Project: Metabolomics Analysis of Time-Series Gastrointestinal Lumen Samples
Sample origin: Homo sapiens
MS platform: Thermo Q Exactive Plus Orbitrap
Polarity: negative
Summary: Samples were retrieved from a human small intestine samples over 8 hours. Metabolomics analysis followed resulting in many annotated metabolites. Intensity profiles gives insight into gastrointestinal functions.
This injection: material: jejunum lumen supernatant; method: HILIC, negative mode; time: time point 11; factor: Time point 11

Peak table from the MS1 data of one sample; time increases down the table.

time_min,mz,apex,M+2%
6.67,166.0164,2.1e5,-
6.67,396.0919,1.4e5,-
6.67,235.0713,1.3e5,-
6.67,116.9270,2.9e5,-
6.67,115.9191,1.8e5,-
6.68,229.0706,2.2e5,-
6.68,371.0738,1.0e5,-
6.68,505.2641,3.4e5,6
6.68,462.1756,2.6e5,-
6.68,493.1454,8.5e4,-
6.69,395.0613,3.1e5,-
6.69,116.9269,3.1e5,-
6.69,350.1841,2.9e5,32
6.69,595.2876,2.2e5,-
6.69,191.0183,2.1e5,-
6.69,326.2074,1.5e5,-
6.70,314.2076,4.7e5,-
6.70,411.2600,2.5e5,-
6.70,61.9868,1.6e5,-
6.70,571.2874,7.1e5,6
6.71,201.0868,1.3e5,-
6.71,658.3256,1.2e5,-
6.71,387.0710,3.1e5,-
6.71,227.1026,2.2e5,-
6.72,363.1638,4.1e5,-
6.72,116.9269,3.1e5,-
6.73,112.9840,3.6e5,-
6.73,660.3411,3.0e5,9
6.73,61.9868,1.7e5,-
6.73,378.2022,9.4e4,-
6.74,259.0748,3.1e5,5
6.74,159.0284,2.2e5,-
6.74,411.0754,5.2e5,2
6.74,213.0393,9.1e4,-
6.75,112.9840,3.5e5,-
6.75,139.0246,2.1e5,-
6.75,183.0339,9.4e4,-
6.76,300.1918,2.2e5,-
6.76,567.3160,9.0e4,-
6.77,494.3110,3.6e5,-
6.77,100.9320,3.3e5,-
6.77,61.9868,1.7e5,-
6.78,327.1339,2.3e5,-
6.78,183.0146,2.7e5,-
6.78,425.1918,1.1e5,-
6.79,448.1599,1.7e5,-
6.79,578.3181,2.0e5,-
6.79,261.1269,1.6e5,-
6.80,485.1651,2.4e5,6
6.81,213.8785,9.2e4,-
6.81,75.0072,8.8e4,-
6.81,169.8326,1.2e5,-
6.81,167.8353,1.1e5,-
6.82,259.8153,6.8e5,-
6.82,193.8143,1.9e5,-
6.82,219.8442,1.8e5,-
6.82,256.8210,1.7e5,-
6.82,253.8258,1.6e5,-
6.82,261.8915,1.6e5,-
6.82,258.8181,1.4e5,31
6.82,221.8412,1.1e5,-
6.82,297.8681,9.7e4,-
6.82,198.8071,9.0e4,-
6.82,263.8886,9.0e4,-
6.82,261.8123,8.7e4,-
6.82,73.3716,8.5e4,-
6.82,205.8385,3.5e5,-
6.82,207.8355,3.2e5,-
6.82,221.9017,2.7e5,-
6.82,94.9235,2.6e5,-
6.82,289.0559,1.2e5,-
6.82,179.8392,1.0e5,-
6.82,177.9116,1.0e5,-
6.82,209.8327,9.7e4,-
6.82,223.8988,9.2e4,-
6.82,181.8361,9.0e4,-
6.82,299.8650,8.7e4,-
6.83,515.1179,2.5e5,-
6.83,403.0787,1.9e5,33
6.83,493.1455,1.8e5,-
6.83,402.1210,1.5e5,35
6.83,545.2508,1.3e5,-
6.83,366.1447,9.2e4,-
6.84,132.8663,6.6e5,-
6.84,94.9235,6.4e5,-
6.84,337.0919,6.3e5,-
6.84,185.0303,5.3e5,-
6.84,153.8671,5.3e5,-
6.84,134.8635,4.5e5,-
6.84,509.2739,4.2e5,-
6.84,162.8408,4.0e5,-
6.84,511.2900,2.6e5,-
6.84,161.8408,2.3e5,-
6.84,166.8345,1.7e5,-
6.84,159.8437,1.5e5,-
6.84,142.0242,1.4e5,-
6.84,366.0818,1.4e5,-
6.84,187.0366,1.1e5,-
6.84,396.0914,1.0e5,-
6.84,288.9075,9.2e4,-
6.84,395.0970,8.9e4,-
6.84,487.1233,8.6e4,-
6.85,210.9301,4.6e5,-
6.85,391.2074,3.1e5,-
6.85,72.9415,2.0e5,-
6.85,286.9110,1.4e5,-
6.85,236.9284,1.4e5,-
6.85,330.9178,1.2e5,-
6.85,209.9329,1.2e5,-
6.85,82.9703,1.1e5,-
6.85,212.9262,8.9e4,-
6.85,312.9075,8.7e4,-
6.85,70.9445,2.7e5,-
6.85,300.1919,1.1e5,-
6.85,334.1763,9.5e4,-
6.87,480.2952,1.6e5,-
6.87,198.9530,1.0e5,-
6.87,80.9733,4.2e5,-
6.87,89.0228,3.4e5,-
6.87,72.9415,2.5e5,-
6.87,329.1263,2.1e5,33
6.87,82.9703,2.0e5,-
6.87,132.9219,8.9e4,-
6.89,254.0661,6.4e5,-
6.89,94.9235,5.9e5,-
6.89,172.9565,1.5e5,-
6.89,314.6431,1.2e5,-
6.90,210.9301,5.1e5,-
6.90,265.1316,2.7e5,33
6.90,230.1580,2.4e5,-
6.90,82.9526,1.7e5,-
6.90,286.9110,1.6e5,-
6.90,209.9329,1.2e5,-
6.90,194.9046,1.0e5,-
6.90,135.8932,9.7e4,-
6.90,204.0289,9.3e4,-
6.90,174.9520,8.6e4,-
6.91,191.0548,4.7e5,-
6.91,155.8641,4.1e5,-
6.91,100.9320,3.9e5,-
6.91,164.8379,3.5e5,-
6.91,391.2079,3.3e5,-
6.91,358.1762,2.9e5,-
6.91,277.1218,2.4e5,-
6.91,166.8346,1.9e5,-
6.91,173.0441,1.6e5,-
6.91,503.1908,1.5e5,-
6.91,521.3218,1.4e5,-
6.91,163.8380,1.3e5,-
6.91,567.3155,1.1e5,-
6.91,513.2326,1.0e5,-
6.91,394.1526,9.9e4,37
6.91,288.9075,9.7e4,-
6.91,168.8308,9.6e4,-
6.91,212.9262,9.1e4,-
6.91,132.8663,6.8e5,-
6.91,94.9235,6.7e5,-
6.91,368.1067,4.4e5,-
6.91,353.0871,3.0e5,-
6.91,495.2222,2.7e5,-
6.91,136.8615,1.9e5,-
6.91,403.0786,1.6e5,-
6.91,96.9205,1.4e5,-
6.91,370.1527,1.4e5,-
6.91,170.8318,1.3e5,-
6.91,297.1008,9.1e4,-
6.91,395.0971,8.5e4,-
6.91,139.0246,8.4e4,-
6.92,381.0485,6.6e5,-
6.92,515.1180,2.7e5,-
6.92,158.8453,2.3e5,-
6.92,388.0793,2.2e5,31
6.92,256.8210,2.1e5,-
6.92,219.8442,2.0e5,-
6.92,258.8181,2.0e5,33
6.92,253.8259,1.8e5,-
6.92,221.8412,1.7e5,-
6.92,261.8123,1.5e5,-
6.92,525.2691,1.4e5,-
6.92,169.8325,1.3e5,-
6.92,167.8354,9.5e4,-
6.92,487.1230,9.1e4,-
6.92,237.0395,9.0e4,-
6.92,423.1793,8.8e4,-
6.93,448.1600,5.9e5,-
6.93,207.8355,5.9e5,-
6.93,205.8384,5.9e5,-
6.93,221.9017,3.7e5,-
6.93,136.8901,2.9e5,-
6.93,271.0815,2.1e5,-
6.93,209.8326,1.9e5,-
6.93,177.9116,1.5e5,-
6.93,125.8715,1.4e5,-
6.93,289.0560,1.3e5,-
6.93,297.8680,1.3e5,-
6.93,223.8989,1.2e5,-
6.93,263.8885,1.2e5,-
6.93,364.1868,1.1e5,-
6.93,127.8686,9.6e4,-
6.93,660.3409,3.9e5,11
6.93,193.8143,3.2e5,-
6.93,261.8915,1.9e5,-
6.93,179.8390,1.7e5,-
6.93,181.8361,1.4e5,-
6.93,299.8650,1.2e5,-
6.93,174.8381,1.2e5,-
6.93,172.8410,1.1e5,-
6.94,201.8007,6.7e5,-
6.94,369.1766,2.4e5,-
6.94,405.1532,1.9e5,27
6.94,371.0738,1.3e5,-
6.95,116.0238,1.0e5,-
6.95,423.2600,8.7e4,-
6.96,530.2777,1.1e5,-
6.96,67.8179,1.8e5,-
6.96,138.0181,8.4e4,-
6.97,342.1659,2.2e5,-
6.97,378.1424,1.1e5,32
6.98,298.1397,5.2e5,-
6.98,291.0856,4.6e5,32
6.98,211.1316,3.2e5,-
6.98,286.1141,1.3e5,-
6.98,210.1253,9.1e4,-
6.99,147.0436,1.2e5,-
6.99,247.0813,9.5e4,12
6.99,123.9005,9.3e4,-
7.00,378.2022,6.3e5,14
7.00,414.1789,5.7e5,30
7.00,100.9320,4.0e5,-
7.00,245.1133,2.5e5,-
7.00,92.9264,1.3e5,-
7.00,289.0920,1.1e5,-
7.01,172.1205,4.3e5,-
7.01,187.9405,3.9e5,-
7.01,116.9269,2.8e5,-
7.01,357.2133,2.2e5,-
7.01,191.0184,1.9e5,-
7.01,61.9868,1.4e5,-
7.01,393.1896,1.3e5,35
7.01,232.9300,1.2e5,-
7.01,300.1343,1.1e5,-
7.01,309.0850,8.7e4,-
7.02,330.2024,6.4e5,-
7.02,366.1788,3.7e5,-
7.02,344.2179,2.8e5,-
7.02,269.0538,2.5e5,32
7.02,278.0539,1.5e5,-
7.02,368.1756,1.2e5,-
7.02,159.0284,9.4e4,-
7.02,242.0772,1.6e5,-
7.02,75.0072,1.4e5,-
7.02,118.9291,1.2e5,-
7.02,87.0072,1.0e5,-
7.02,108.9004,9.9e4,-
7.03,89.0228,6.9e5,-
7.03,112.9840,2.8e5,-
7.03,248.0321,2.3e5,8
7.03,233.0768,1.3e5,-
7.04,255.1089,1.8e5,-
7.06,116.0238,9.4e4,-
7.07,130.9560,5.2e5,-
7.07,380.8424,4.3e5,31
7.07,212.9196,1.7e5,-
7.07,87.0072,8.4e4,10
7.07,296.8812,6.0e5,-
7.07,464.8034,2.4e5,-
7.07,548.7648,2.1e5,44
7.07,632.7262,1.2e5,49
7.08,298.8791,1.3e5,-
7.08,466.8014,8.5e4,-
7.08,75.0072,1.5e5,-
7.08,89.0228,4.5e5,-
7.12,214.0474,6.0e5,7
7.12,299.1368,2.7e5,7
7.12,75.0072,1.5e5,-
7.12,247.1111,4.6e5,4
7.12,610.3581,3.9e5,8
7.13,100.9320,1.4e5,-
7.13,118.9291,1.3e5,-
7.13,116.0238,9.4e4,-
7.13,381.1026,2.0e5,-
7.13,243.0612,2.7e5,-
7.14,140.1485,3.1e5,-
7.14,165.0210,1.1e5,-
7.14,132.8662,9.3e4,-
7.15,197.0653,5.4e5,1
7.15,237.0605,2.7e5,-
7.15,282.1548,1.4e5,-
7.15,300.1918,8.9e4,-
7.16,118.9292,1.3e5,-
7.16,132.8662,2.5e5,-
7.16,100.9320,2.5e5,-
7.16,133.0490,9.2e4,-
7.16,123.9004,8.4e4,-
7.17,160.0600,3.9e5,-
7.17,187.0365,1.7e5,36
7.18,89.0228,7.2e5,-
7.18,186.0758,1.4e5,-
7.18,87.0072,1.3e5,-
7.18,486.2919,1.5e5,5
7.19,61.9868,1.3e5,-
7.19,87.0072,1.3e5,-
7.20,403.2007,2.5e5,4
7.20,116.9269,2.2e5,-
7.20,215.0661,1.7e5,-
7.20,439.1773,2.0e5,33
7.21,541.2639,1.0e5,-
7.21,123.9005,8.6e4,-
7.22,100.9320,3.8e5,-
7.22,132.8662,3.8e5,-
7.22,293.1497,1.2e5,-
7.22,185.0441,9.8e4,-
7.22,330.0278,8.6e4,-
7.23,112.9840,4.7e5,-
7.23,116.9269,3.4e5,-
7.24,208.9334,1.6e5,-
7.24,87.0071,1.4e5,-
7.24,82.9525,1.0e5,-
7.24,286.1762,2.1e5,-
7.24,525.1233,8.4e4,-
7.24,136.8615,1.0e5,-
7.25,100.9320,3.9e5,-
7.25,112.9840,5.1e5,-
7.25,172.0237,8.7e4,-
7.26,134.8635,2.7e5,-
7.26,110.0231,3.4e5,-
7.26,160.8405,1.3e5,-
7.26,162.8376,1.3e5,-
7.29,133.0490,2.2e5,-
7.30,87.0072,1.6e5,-
7.30,162.0757,8.6e4,-
7.30,91.0021,7.1e5,-
7.30,116.9269,4.3e5,-
7.30,254.0660,3.2e5,-
7.30,75.0072,2.0e5,-
7.31,61.9868,2.7e5,-
7.31,191.0547,6.1e5,-
7.31,187.9405,5.3e5,-
7.31,367.1021,4.5e5,-
7.31,133.0490,2.9e5,-
7.31,247.1112,2.3e5,-
7.31,256.0584,2.2e5,-
7.31,216.0175,1.8e5,-
7.31,345.0582,1.5e5,27
7.31,82.9526,1.4e5,-
7.31,177.0390,1.3e5,-
7.31,173.0441,1.2e5,-
7.31,230.0659,1.2e5,-
7.31,131.0334,1.1e5,-
7.31,116.0238,1.1e5,-
7.31,539.2498,1.0e5,-
7.31,289.0919,1.0e5,19
7.31,312.1919,1.0e5,-
7.31,215.0549,1.0e5,-
7.31,191.0184,1.0e5,-
7.31,174.0393,9.9e4,-
7.31,94.9790,9.8e4,-
7.31,397.1854,8.6e4,-
7.32,232.9307,1.8e5,-
7.32,289.0686,1.7e5,25
7.32,186.0758,1.3e5,-
7.32,210.0396,8.8e4,-
7.32,224.0553,1.1e5,-
7.32,129.0177,9.6e4,-
7.32,140.1485,9.3e4,-
7.32,295.1265,8.5e4,-
7.33,676.3358,2.0e5,11
7.34,61.9868,2.4e5,-
7.34,282.0834,1.3e5,-
7.35,257.0424,1.4e5,28
7.35,331.0791,1.0e5,31
7.37,511.1077,1.5e5,-
7.37,364.1271,5.2e5,32
7.38,247.1112,4.8e5,4
7.39,222.0972,3.4e5,-
7.39,235.1077,3.2e5,-
7.40,91.0021,6.9e5,-
7.40,75.0072,2.1e5,-
7.41,189.0391,5.7e5,-
7.41,279.1340,4.2e5,-
7.41,271.0815,2.5e5,-
7.41,401.2392,8.8e4,-
7.41,321.1057,1.2e5,-
7.42,100.9320,4.3e5,-
7.42,116.9269,4.1e5,-
7.42,229.0707,2.4e5,-
7.42,316.1867,1.1e5,-
7.43,98.9703,1.1e5,-
7.44,433.0432,1.1e5,-
7.44,61.9868,2.6e5,-
7.44,210.9302,1.5e5,-
7.44,82.9526,1.2e5,-
7.44,102.9552,1.2e5,-
7.46,116.9269,4.0e5,-
7.46,172.9565,3.6e5,-
7.46,208.9334,3.3e5,-
7.46,115.9191,2.6e5,-
7.46,218.9622,9.4e4,-
7.46,100.9320,4.3e5,-
7.46,132.8663,2.9e5,-
